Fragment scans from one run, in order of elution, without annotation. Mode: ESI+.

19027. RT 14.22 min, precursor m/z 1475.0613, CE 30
- strong (above 40% of base peak): 184.0737
- medium (10-40%): 168.8369	213.8351	263.1533	316.8466	348.8981	358.8870	370.7707	371.0823	390.8840	420.7981	424.9775	517.3244	626.9951	662.5102	698.0543	745.2402	1210.5757	1220.4810	1356.2040	1394.8973	1429.6221

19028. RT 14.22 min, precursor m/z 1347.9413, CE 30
- strong (above 40% of base peak): 685.4352
- medium (10-40%): 686.4387

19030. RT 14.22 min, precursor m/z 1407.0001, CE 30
- strong (above 40% of base peak): 603.5352
- medium (10-40%): 272.0936	604.5360

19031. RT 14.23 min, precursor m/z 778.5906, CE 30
- strong (above 40% of base peak): 116.1431	184.0732
- medium (10-40%): 185.0768	186.0777
- weak (below 10%): 86.0966

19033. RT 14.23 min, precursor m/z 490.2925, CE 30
- strong (above 40% of base peak): 72.0442
- medium (10-40%): 142.8158	220.7980	256.0103	302.1756

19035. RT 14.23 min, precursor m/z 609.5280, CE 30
- strong (above 40% of base peak): 496.2691	497.2720
- medium (10-40%): 440.2065	441.2097	553.3347
- weak (below 10%): 384.1441	385.1466	439.2032	495.2654	498.2757	552.3317

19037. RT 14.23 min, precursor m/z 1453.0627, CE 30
- strong (above 40% of base peak): 184.0734	382.3560	476.9867	667.2126	1181.2706

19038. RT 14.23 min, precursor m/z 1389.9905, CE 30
- strong (above 40% of base peak): 335.2587
- medium (10-40%): 1029.9910

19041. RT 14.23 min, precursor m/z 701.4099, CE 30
- strong (above 40% of base peak): 701.4014
- medium (10-40%): 234.9960	293.7479	541.3951

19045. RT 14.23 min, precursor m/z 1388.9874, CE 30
- strong (above 40% of base peak): 335.2595
- medium (10-40%): 390.3138

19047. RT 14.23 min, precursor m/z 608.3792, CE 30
- strong (above 40% of base peak): 495.2656	496.2689
- medium (10-40%): 439.2031	440.2064	552.3314
- weak (below 10%): 383.1406	384.1439	551.3286

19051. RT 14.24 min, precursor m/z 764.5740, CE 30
- strong (above 40% of base peak): 102.1277

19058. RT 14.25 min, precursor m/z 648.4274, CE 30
- strong (above 40% of base peak): 187.8218	272.0325	353.9463	369.1152

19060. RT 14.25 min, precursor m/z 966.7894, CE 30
- strong (above 40% of base peak): 219.7499	277.7270	403.6755	459.6517	578.0005

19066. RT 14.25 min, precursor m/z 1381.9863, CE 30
- strong (above 40% of base peak): 577.5184	578.5235

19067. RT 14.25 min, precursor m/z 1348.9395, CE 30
- strong (above 40% of base peak): 685.4354	686.4386
- weak (below 10%): 687.4406

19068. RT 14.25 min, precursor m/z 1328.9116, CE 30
- strong (above 40% of base peak): 495.2660	496.2693	497.2720	551.3287	552.3320	553.3345	608.3949	609.3987
- medium (10-40%): 439.2035	440.2069	498.2773	554.3408	607.3892	610.4007	664.4552	665.4602
- weak (below 10%): 441.2088	442.2087	663.4534	666.4630

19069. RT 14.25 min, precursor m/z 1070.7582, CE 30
- strong (above 40% of base peak): 275.7728	607.3987	739.0148	803.2778

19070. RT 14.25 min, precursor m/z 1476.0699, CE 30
- strong (above 40% of base peak): 184.0727
- medium (10-40%): 255.9852	282.9105	310.1040	325.7833	623.7588

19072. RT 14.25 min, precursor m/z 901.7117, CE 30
- strong (above 40% of base peak): 146.1649	155.1186	172.1452	313.1660	589.5553
- medium (10-40%): 111.9048	153.1770	185.8806	311.9659	734.4011

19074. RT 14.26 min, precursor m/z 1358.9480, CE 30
- strong (above 40% of base peak): 608.3937	704.7690

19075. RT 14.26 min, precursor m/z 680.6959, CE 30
- strong (above 40% of base peak): 495.2654	551.3289	607.3912
- medium (10-40%): 439.2016	496.2689	552.3325	608.3915	663.4534
- weak (below 10%): 440.2107	664.4570

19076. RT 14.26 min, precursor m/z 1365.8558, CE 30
- strong (above 40% of base peak): 701.4148	702.4144	703.4140
- medium (10-40%): 279.0865	428.9561	818.3371

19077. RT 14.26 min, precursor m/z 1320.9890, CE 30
- strong (above 40% of base peak): 221.1380	584.2073	987.3795

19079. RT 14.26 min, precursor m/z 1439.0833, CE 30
- strong (above 40% of base peak): 184.0732
- weak (below 10%): 180.2022	231.8006	239.7641	516.5865	577.1950	1215.4731

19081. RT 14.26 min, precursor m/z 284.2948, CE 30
- strong (above 40% of base peak): 86.4767	90.8448	101.0899	135.0415	225.4146	284.2957

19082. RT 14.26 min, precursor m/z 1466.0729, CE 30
- strong (above 40% of base peak): 184.0736
- medium (10-40%): 163.2928	212.7468	226.3191	259.5456	314.7030	504.5286

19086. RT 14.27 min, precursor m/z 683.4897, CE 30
- strong (above 40% of base peak): 497.2722	498.2754	553.3361	554.3371	609.3978	610.4009	666.4661
- medium (10-40%): 440.2059	441.2108	496.2685	552.3315
- weak (below 10%): 149.1340	159.0400	363.2898	442.2168	495.2625	608.3928	611.3972	649.6824	665.4634

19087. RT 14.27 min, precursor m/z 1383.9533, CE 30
- strong (above 40% of base peak): 495.2679	551.3301	607.3858	663.4564
- medium (10-40%): 239.0257	496.5291	722.5316	1147.6406

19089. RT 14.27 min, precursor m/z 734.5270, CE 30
- strong (above 40% of base peak): 80.9865	184.0735	184.9551	490.5418	605.5493

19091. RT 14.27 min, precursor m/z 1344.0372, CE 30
- strong (above 40% of base peak): 495.2655	496.2691	551.3284	552.3317	607.3909	608.3939	663.4534	664.4568
- weak (below 10%): 439.2019	440.2047	553.3316	609.3957	665.4587

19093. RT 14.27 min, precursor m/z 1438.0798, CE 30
- strong (above 40% of base peak): 184.0732
- medium (10-40%): 578.5249
- weak (below 10%): 167.1176	370.0535

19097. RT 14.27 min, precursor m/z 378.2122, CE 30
- strong (above 40% of base peak): 50.9122	52.9032	71.9802	81.9694	93.9960	95.1292	95.9214	97.0644	101.0345	122.0620	136.9633	141.0899	148.8637	165.8483	193.8387	195.0845	218.9266	232.0343	295.3159	297.1318	312.2083	313.9893

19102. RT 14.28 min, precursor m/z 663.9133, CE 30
- strong (above 40% of base peak): 495.2655	551.3282
- medium (10-40%): 439.2031	496.2691	552.3318	607.3907
- weak (below 10%): 383.1408	440.2064	608.3939

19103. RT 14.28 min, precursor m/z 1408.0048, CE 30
- strong (above 40% of base peak): 603.5348	604.5385
- medium (10-40%): 201.8116	248.8992	258.8764	309.2486	937.3099

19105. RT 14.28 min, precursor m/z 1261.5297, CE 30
- strong (above 40% of base peak): 224.1765	1172.4021

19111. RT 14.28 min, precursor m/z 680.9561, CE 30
- strong (above 40% of base peak): 495.2659	551.3281	607.3907
- medium (10-40%): 439.2034	496.2679	552.3325	608.3959	663.4534	664.4567

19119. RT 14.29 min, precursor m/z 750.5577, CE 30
- strong (above 40% of base peak): 88.1121

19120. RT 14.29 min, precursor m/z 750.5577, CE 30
- strong (above 40% of base peak): 88.1120
- medium (10-40%): 89.1152

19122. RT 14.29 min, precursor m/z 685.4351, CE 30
- strong (above 40% of base peak): 685.4354
- weak (below 10%): 76.1598

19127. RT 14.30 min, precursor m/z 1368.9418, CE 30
- strong (above 40% of base peak): 495.2660	551.3309	607.3911	663.4527

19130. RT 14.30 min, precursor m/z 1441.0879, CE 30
- strong (above 40% of base peak): 184.0741	206.8876	241.7993	304.2120	779.3865	873.4856

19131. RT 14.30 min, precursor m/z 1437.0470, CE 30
- strong (above 40% of base peak): 184.0731	577.5149	578.5218
- medium (10-40%): 1154.2426

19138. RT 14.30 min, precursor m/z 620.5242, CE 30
- strong (above 40% of base peak): 95.0864	118.1116	135.0281	184.0732	299.2574

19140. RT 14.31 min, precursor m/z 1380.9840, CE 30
- strong (above 40% of base peak): 577.5193
- weak (below 10%): 269.1614	468.4764	545.2901	577.6341	578.5221	1202.4060

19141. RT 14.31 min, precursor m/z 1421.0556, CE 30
- strong (above 40% of base peak): 180.1147	292.2021	309.0815	320.0402	321.7210

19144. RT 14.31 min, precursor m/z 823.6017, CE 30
- strong (above 40% of base peak): 146.9816	184.0733
- medium (10-40%): 86.0964	640.5350	764.5308	823.6061
- weak (below 10%): 412.2971	618.5569	743.8805

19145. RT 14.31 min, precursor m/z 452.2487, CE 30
- strong (above 40% of base peak): 133.0859	164.0468	239.1506	426.0091

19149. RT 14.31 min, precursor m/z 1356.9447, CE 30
- strong (above 40% of base peak): 242.1672	306.3022	551.3211	607.3884	663.4549	770.1280

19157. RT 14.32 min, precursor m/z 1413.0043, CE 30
- strong (above 40% of base peak): 183.9707	247.2936	853.6797	1161.1860

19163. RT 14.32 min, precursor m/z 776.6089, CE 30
- strong (above 40% of base peak): 184.0734
- medium (10-40%): 185.0766
- weak (below 10%): 86.0963

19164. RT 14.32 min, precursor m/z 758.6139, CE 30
- strong (above 40% of base peak): 184.0731
- medium (10-40%): 250.2532
- weak (below 10%): 238.2518	268.2630	560.5417

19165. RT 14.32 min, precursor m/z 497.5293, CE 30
- strong (above 40% of base peak): 80.5344	91.9218	97.1010	111.1160

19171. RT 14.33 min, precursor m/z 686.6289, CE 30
- strong (above 40% of base peak): 113.0592	173.0804
- medium (10-40%): 246.1471	372.3701

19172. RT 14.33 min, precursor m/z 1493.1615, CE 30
- strong (above 40% of base peak): 184.0731
- weak (below 10%): 185.0768	340.1718	729.9756	905.1331

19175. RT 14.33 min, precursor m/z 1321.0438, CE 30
- strong (above 40% of base peak): 495.2690	496.2772	551.3292	552.3346	607.3943	608.4003	663.4498	664.4590
- medium (10-40%): 500.7271

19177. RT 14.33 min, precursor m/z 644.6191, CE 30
- strong (above 40% of base peak): 89.0596	97.1009	113.0595	125.1323	133.0856
- medium (10-40%): 100.8683	114.0632	296.1523

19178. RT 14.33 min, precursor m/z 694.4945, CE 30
- strong (above 40% of base peak): 495.2672	551.3324	607.3943
- medium (10-40%): 571.0940	655.7741	663.4508

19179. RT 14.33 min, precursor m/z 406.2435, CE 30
- strong (above 40% of base peak): 57.5460	62.6903	72.5476	88.1121	93.2591	147.4447	194.5294	270.3417

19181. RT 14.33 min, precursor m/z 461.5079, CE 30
- strong (above 40% of base peak): 57.0699	71.0858	83.0854	97.1014	111.1166
- medium (10-40%): 69.0703	187.1468

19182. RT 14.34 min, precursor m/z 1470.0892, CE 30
- strong (above 40% of base peak): 183.9521	391.8556	577.5268	611.5410

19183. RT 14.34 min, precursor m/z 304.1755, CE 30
- strong (above 40% of base peak): 115.4342	145.7326	164.2272

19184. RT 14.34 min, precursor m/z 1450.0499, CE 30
- strong (above 40% of base peak): 155.9424	188.7911	227.2772	723.6081	1208.7335

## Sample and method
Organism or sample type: Caenorhabditis elegans
Instrument: Thermo Orbitrap ID-X Tribrid
Study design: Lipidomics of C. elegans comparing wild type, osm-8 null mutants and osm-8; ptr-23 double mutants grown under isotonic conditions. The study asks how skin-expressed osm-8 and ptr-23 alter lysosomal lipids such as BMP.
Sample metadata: material: whole worms (day 1 adults); genotype: osm-8(dr170) ptr-23(dr180) double mutant; time: day 1 adult; medium: NGM plates with OP50, 51 mM NaCl; method: positive mode lipidomics, C18
Data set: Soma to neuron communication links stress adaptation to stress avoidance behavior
